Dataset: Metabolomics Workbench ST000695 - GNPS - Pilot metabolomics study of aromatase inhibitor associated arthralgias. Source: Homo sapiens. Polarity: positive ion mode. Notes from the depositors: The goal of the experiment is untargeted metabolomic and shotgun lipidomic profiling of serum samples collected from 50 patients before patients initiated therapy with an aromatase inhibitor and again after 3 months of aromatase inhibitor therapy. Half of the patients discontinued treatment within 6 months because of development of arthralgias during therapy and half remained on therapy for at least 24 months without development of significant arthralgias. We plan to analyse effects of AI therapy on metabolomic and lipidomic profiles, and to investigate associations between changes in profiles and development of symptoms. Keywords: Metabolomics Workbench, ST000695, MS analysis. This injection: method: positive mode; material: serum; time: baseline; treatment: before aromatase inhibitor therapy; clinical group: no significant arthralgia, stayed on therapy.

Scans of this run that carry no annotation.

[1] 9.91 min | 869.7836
strong (>30%): 571.473 572.476 573.488 574.492 576.507 596.476 598.492 852.716
medium (5-30%): 261.221 337.275 547.471 548.476 569.456 570.461 575.505 595.473 597.487 599.503 600.507 602.521 834.706 866.951
weak (<5%): 161.132 241.196 243.211 259.206 262.225 263.237 311.259 312.262 313.275 338.278 522.458 601.518 624.506 626.524

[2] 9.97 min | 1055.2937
strong (>30%): 1055.302
medium (5-30%): 253.086 355.071 356.066 429.092 503.104 861.704 1036.938
weak (<5%): 59.066 195.036 207.033 221.084 222.081 254.085 281.044 281.060 282.053 369.121 416.036 504.092 504.123 537.479 861.240 861.667 1036.992 1037.033

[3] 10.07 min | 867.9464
strong (>30%): 509.445 521.447 523.458 547.475 563.793 564.800 565.808 571.474 573.496 577.514 577.561 578.511 579.528 580.517 601.522 850.707
medium (5-30%): 231.169 233.193 233.211 313.279 509.471 523.484 533.447 561.482 567.503 575.497 577.531 578.542 580.542 594.510 595.486 599.510 602.503 612.876 809.595 850.763

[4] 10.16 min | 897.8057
strong (>30%): 575.503 576.507 597.488 598.492 599.504 600.506 601.520 602.522 880.746
medium (5-30%): 261.222 337.274 339.289 549.487 550.488 573.484 574.491 604.536 623.503 624.507 625.519 626.522 862.736 894.882
weak (<5%): 203.180 243.211 262.226 263.238 269.228 287.237 288.242 311.259 313.268 338.278 340.295 603.534 652.538

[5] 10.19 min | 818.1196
strong (>30%): 518.526 518.544 800.780
medium (5-30%): 184.072 222.792 222.895 227.177 252.267 520.555 521.450 538.548 545.458 547.485 551.514 782.706 800.810
weak (<5%): 185.077 523.476

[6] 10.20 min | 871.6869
strong (>30%): 549.489 550.492 572.477 573.489 574.489 575.503 576.508 597.486 598.493 600.508 604.536 854.730
medium (5-30%): 287.238 311.260 313.275 314.279 523.469 524.475 551.502 552.508 571.473 577.520 578.522 599.502 601.522 602.520 603.536 626.524 836.719 868.955
weak (<5%): 203.180 261.222 269.228 288.243 339.291

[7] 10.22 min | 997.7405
strong (>30%): 195.037 997.752
medium (5-30%): 937.736 980.672
weak (<5%): 116.969 134.981 143.119 152.988 573.502 574.511 575.504 599.507 600.506 601.518 623.511 625.511 649.527 650.496 651.533 652.538 652.555 847.725 847.765 851.704 851.733 877.720 917.685 920.633 955.717 980.702 980.787 994.512

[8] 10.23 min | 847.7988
strong (>30%): 547.472 548.475 549.487 550.489 573.487 574.490 575.502 576.505 602.523 830.732
medium (5-30%): 263.237 551.502 552.508 577.518 578.522 601.519 604.538 812.720 845.034
weak (<5%): 121.101 123.117 135.117 237.221 238.224 239.237 245.226 264.240 265.253 311.258 312.262 313.274 314.277 337.274 339.289 340.293 603.533

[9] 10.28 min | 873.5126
strong (>30%): 573.488 574.491 575.502 576.505 577.519 578.522 599.503 600.506 601.520 602.521 856.746
medium (5-30%): 261.222 263.237 313.275 604.539 838.738 855.744 870.969
weak (<5%): 121.102 163.149 239.238 243.211 245.227 262.225 264.241 265.252 314.278 319.263 337.275 338.278 339.290 340.294 526.470 549.487 550.491 603.534

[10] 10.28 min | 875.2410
strong (>30%): 575.501 576.508 577.513 600.510 601.514 857.754
medium (5-30%): 573.488 574.494 578.522 579.528 599.503 602.522 603.528 858.757
weak (<5%): 239.238 245.226 261.222 262.228 263.238 264.242 265.251 313.275 314.278 337.273 338.278 339.290 340.296 550.490 551.495 580.529 604.533 605.540 839.742 840.743 856.753 871.963

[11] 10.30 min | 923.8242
strong (>30%): 575.506 576.509 577.521 578.524 601.522 602.525 624.509 626.524 650.525 906.766
medium (5-30%): 203.180 269.228 287.238 311.239 313.261 314.266 337.275 339.291 600.509 603.536 604.539 622.491 623.505 625.521 628.538 649.521 652.539 888.757 920.825
weak (<5%): 288.242 293.229 312.241 340.294 621.491 627.535 651.536

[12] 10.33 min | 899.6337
strong (>30%): 599.503 600.506 601.518 602.521 603.536 604.538 626.523 882.762
medium (5-30%): 261.222 263.237 339.291 575.504 576.508 578.523 598.492 625.520 628.539 864.754 896.899
weak (<5%): 243.211 245.227 262.225 264.241 265.253 289.254 337.274 338.277 340.294 549.487 550.491 574.491 577.520 597.487 618.518 627.535 881.758

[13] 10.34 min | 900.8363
strong (>30%): 600.508 601.513 602.523 603.527 604.539 605.542 883.767
medium (5-30%): 575.502 576.508 577.512 578.523 579.526 599.502 626.522 627.527 629.540 865.755 897.896
weak (<5%): 243.212 261.222 262.226 263.236 264.241 265.251 289.252 337.274 338.277 339.288 340.293 341.298 550.491 551.495 598.490 625.520 628.537 882.763

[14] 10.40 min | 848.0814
strong (>30%): 549.489 551.505 575.504 577.520
medium (5-30%): 603.536
weak (<5%): 239.238 265.254 313.275 547.473 831.743 846.040

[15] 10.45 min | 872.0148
strong (>30%): 573.484 574.486 575.499 576.505 577.503 599.518 853.733 855.727
medium (5-30%): 339.288 551.510 571.464 572.458 572.500 572.558 572.598 573.520 598.504 598.594 599.495 600.600 601.505 603.547 837.731 853.709 853.765 854.709 854.857 855.709 868.897 872.010
weak (<5%): 574.604 577.538 604.518 854.740

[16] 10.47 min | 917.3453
strong (>30%): 612.887 613.894 917.346
medium (5-30%): 611.881 614.897
weak (<5%): 914.400

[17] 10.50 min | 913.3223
strong (>30%): 609.867 913.322
medium (5-30%): 608.860 610.873 611.881 612.886
weak (<5%): 264.268 265.254 339.290 575.500 577.519 589.522 591.534 592.537 599.507 601.517 603.532 605.551 607.857 613.512 613.891 614.526 614.625 614.898 615.530 625.516 626.523 627.534 883.776 894.867 895.864 896.786

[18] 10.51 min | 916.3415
strong (>30%): 611.880 612.886 916.341
medium (5-30%): 610.872 613.892
weak (<5%): 59.063 614.896 913.392

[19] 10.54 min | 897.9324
strong (>30%): 563.506 565.522 575.504 577.519 589.519 591.529 603.536
medium (5-30%): 339.291 561.475 576.501 579.530 597.495 598.590 598.606 599.506 600.508 600.602 600.620 601.525 602.522 880.723 880.856
weak (<5%): 265.260 313.269 497.463 549.496 561.500 561.705 598.480 598.498 617.560 624.485 879.851 894.841

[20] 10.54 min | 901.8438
strong (>30%): 578.523 600.508 601.518 602.521 603.535 604.537 628.539 884.778
medium (5-30%): 339.290 577.520 599.505 605.553 606.553 627.536 866.769 898.905
weak (<5%): 245.227 247.242 261.221 263.238 264.241 265.253 266.257 271.242 289.253 290.256 313.274 337.275 340.294 341.306 551.504 552.506 575.504 576.507 630.554 883.865

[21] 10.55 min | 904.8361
strong (>30%): 602.521 603.525 604.530 605.537 606.543 607.548 887.787
medium (5-30%): 59.063 577.519 578.520 579.525 580.532 581.533 600.510 601.517 608.560 628.540 629.542 630.541 631.552 869.776
weak (<5%): 609.568

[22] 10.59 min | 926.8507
strong (>30%): 577.519 603.534 627.534 653.550 909.790
medium (5-30%): 315.268 339.289 601.516 605.549 625.518 629.549 891.773
weak (<5%): 203.179 265.253 271.242 287.236 289.252 297.258 313.273 341.306 371.293 551.503 575.504 579.530 599.503 631.565 908.875 923.838

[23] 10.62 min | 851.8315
strong (>30%): 551.504 552.506 577.519 578.522
medium (5-30%): 550.493 580.537
weak (<5%): 239.237 240.240 265.253 313.274 549.489 576.667 579.534 605.552 606.554 834.763 849.052

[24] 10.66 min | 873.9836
strong (>30%): 574.491 574.589 575.501 576.506 577.519 600.510 601.519 856.750 856.853
medium (5-30%): 252.274 263.237 551.509 552.516 573.491 578.519 578.541 599.499 599.521 600.485 600.609 602.529 603.530 604.542 815.692 838.734 857.723
weak (<5%): 339.288 579.547 600.634 601.546 602.507 602.548 602.621 602.635 838.721 871.021

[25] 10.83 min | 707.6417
strong (>30%): 59.064 707.647
medium (5-30%): 369.352
weak (<5%): 184.077 195.027 287.271 385.382 690.716 705.351

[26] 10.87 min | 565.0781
strong (>30%): 371.055
medium (5-30%): 195.036 310.998 329.008 565.082
weak (<5%): 116.968 268.948 295.001 353.046 369.860

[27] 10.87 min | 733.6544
strong (>30%): 369.352 733.646
medium (5-30%): 59.064 184.077
weak (<5%): 147.122 161.132

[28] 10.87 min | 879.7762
strong (>30%): 577.519 578.522 579.535 580.537 605.551 606.554
medium (5-30%): 862.792
weak (<5%): 239.237 265.254 266.257 267.270 341.306 551.505 552.503 576.669 604.616 607.571 608.568 876.991

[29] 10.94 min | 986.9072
strong (>30%): 986.903
medium (5-30%): 100.113 926.726 969.718 969.844
weak (<5%): 604.553 687.602 866.820 969.632 969.823 969.906

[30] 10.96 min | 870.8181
strong (>30%): 582.545 870.826
medium (5-30%): 580.537 581.540 583.547
weak (<5%): 369.352 573.488 575.492 579.537 597.487 750.599 812.614

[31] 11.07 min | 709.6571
strong (>30%): 59.063 709.662
medium (5-30%): 674.414
weak (<5%): 59.086 133.091 134.979 195.035 237.088 253.089 362.251 370.352 376.198 384.234 410.384 411.032 412.263 496.267 594.540 608.402 647.042 649.581 656.410 674.448 691.439 691.496 691.708 691.734 692.355 692.432 692.480 692.642 700.932

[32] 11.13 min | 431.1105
strong (>30%): 195.036 237.083
medium (5-30%): 116.968 431.114
weak (<5%): 134.979 152.988

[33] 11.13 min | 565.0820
strong (>30%): 371.054
medium (5-30%): 195.036 329.008 565.086
weak (<5%): 116.969 268.947 295.003 310.997 353.046 369.863

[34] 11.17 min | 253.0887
strong (>30%): 59.063 116.968 195.036
medium (5-30%): 134.979 253.090
weak (<5%): 88.937 114.952 152.989

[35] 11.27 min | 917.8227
strong (>30%): 917.831
medium (5-30%): 617.585 618.588 620.610 644.606 646.621
weak (<5%): 59.063 369.350 370.355 547.466 575.505 576.505 577.508 577.540 578.525 601.530 604.546 612.886 613.885 619.600 643.603 645.617 672.628 674.658 723.500 900.848 914.882

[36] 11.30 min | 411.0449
strong (>30%): 217.018
medium (5-30%): 195.037 411.047
weak (<5%): 116.968 293.002

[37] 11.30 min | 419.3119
strong (>30%): 149.023 314.986 419.310
medium (5-30%): 57.072 71.087 116.970 167.025 195.026 195.036 275.161 275.167 316.971 361.147 363.168 366.219 384.244 384.281 384.307 401.266 402.352

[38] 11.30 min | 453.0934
strong (>30%): 259.065 453.096
medium (5-30%): 217.018 258.264 435.231
weak (<5%): 195.035 217.105

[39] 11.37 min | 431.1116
strong (>30%): 195.036 237.084
medium (5-30%): 116.967 431.111
weak (<5%): 134.979

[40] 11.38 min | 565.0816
strong (>30%): 371.054
medium (5-30%): 195.036 310.995 329.006 565.084
weak (<5%): 116.969 253.091 268.949 295.004 353.039
